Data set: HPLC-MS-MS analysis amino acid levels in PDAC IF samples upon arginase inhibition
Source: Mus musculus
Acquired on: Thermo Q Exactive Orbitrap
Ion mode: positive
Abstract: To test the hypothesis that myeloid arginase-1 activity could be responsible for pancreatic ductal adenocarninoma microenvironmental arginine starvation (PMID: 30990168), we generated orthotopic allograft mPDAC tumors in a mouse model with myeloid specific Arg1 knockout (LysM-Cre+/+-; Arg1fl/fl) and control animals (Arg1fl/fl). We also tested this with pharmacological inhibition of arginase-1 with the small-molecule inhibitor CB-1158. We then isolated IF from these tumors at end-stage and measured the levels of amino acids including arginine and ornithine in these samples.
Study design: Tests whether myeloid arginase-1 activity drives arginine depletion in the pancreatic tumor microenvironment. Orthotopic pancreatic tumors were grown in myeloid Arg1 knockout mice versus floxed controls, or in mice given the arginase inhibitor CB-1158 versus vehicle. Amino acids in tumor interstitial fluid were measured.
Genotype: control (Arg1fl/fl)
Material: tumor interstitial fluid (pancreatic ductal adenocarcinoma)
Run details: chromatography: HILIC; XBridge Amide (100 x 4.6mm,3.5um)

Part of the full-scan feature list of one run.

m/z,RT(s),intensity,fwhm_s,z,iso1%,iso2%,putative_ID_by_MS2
114.0662,670,2.1e6,20,-,-,-,
123.0552,675,9.2e5,29,-,-,-,
83.0603,678,3.6e6,30,-,-,-,
203.1500,700,1.4e7,18,1,8,-,
139.1047,700,4.7e6,7,-,-,-,
75.0756,702,2.9e6,7,-,-,-,
114.0661,705,2.0e6,28,-,-,-,
189.1343,705,1.4e6,24,1,8,-,
140.1019,705,1.3e6,12,-,-,-,
133.0971,706,1.4e7,29,1,5,-,
116.0705,706,6.5e6,37,1,5,-,C5H10NO2+
121.0811,706,2.3e6,18,-,-,-,
323.1732,706,1.1e6,24,1,6,-,
205.1543,706,9.1e5,29,-,-,-,
139.1108,709,1.7e6,29,1,18,16,
115.0865,709,1.6e6,13,-,-,-,
279.2083,709,1.1e6,22,-,-,-,
140.1078,711,1.8e8,29,1,0,-,
122.0844,711,6.4e7,29,1,0,-,
122.0969,711,2.2e7,38,-,-,-,
139.1047,711,6.5e6,25,-,-,-,
75.0756,711,4.4e6,15,-,-,-,
104.1069,711,1.4e6,15,-,-,-,
246.1809,712,6.8e6,22,1,11,-,
115.0865,715,1.4e6,28,1,7,-,
260.1965,719,1.1e6,23,1,14,-,
357.2488,724,3.1e6,23,1,16,2,
147.1126,725,3.5e7,31,1,7,-,
175.1188,725,1.5e7,33,1,5,-,Arginine; C6H14N4O2 [M+H]+
155.1267,725,1.4e7,30,-,-,-,
130.0862,725,9.8e6,30,1,4,-,C6H12NO2+
137.1034,725,1.9e6,19,1,7,-,
184.1236,725,1.9e6,31,-,-,-,
185.1269,730,3.9e7,33,-,-,-,
189.1594,730,1.6e7,25,1,9,-,
83.0603,730,3.6e6,16,-,-,-,
90.0549,730,2.1e6,21,-,-,-,
114.0662,730,2.0e6,152,-,-,-,
118.0862,730,1.9e6,12,-,-,-,
123.0551,730,9.3e5,34,-,-,-,
161.1282,731,5.7e6,27,1,7,-,
75.0756,736,2.4e6,26,-,-,-,
90.0549,737,2.2e6,33,-,-,-,
118.0862,737,1.9e6,132,-,-,-,
83.0603,742,3.4e6,22,-,-,-,
157.1698,774,3.6e6,57,1,9,-,
90.0549,775,1.9e6,20,-,-,-,
83.0603,783,3.2e6,22,-,-,-,
81.0447,790,9.2e5,11,-,-,-,
81.0447,803,9.1e5,14,-,-,-,
90.0549,810,1.5e6,26,-,-,-,
83.0603,843,4.3e6,23,-,-,-,
81.0447,850,9.7e5,31,-,-,-,
83.0603,864,4.3e6,17,-,-,-,
60.0446,866,1.2e6,17,-,-,-,
116.0705,875,1.3e6,6,-,-,-,C5H10NO2+
114.0662,875,1.2e6,12,-,-,-,
90.0549,875,1.1e6,6,-,-,-,
81.0447,875,9.9e5,12,-,-,-,
60.0446,879,1.4e6,11,-,-,-,
79.9897,879,9.4e5,11,-,-,-,
83.0604,882,4.8e6,9,-,-,-,
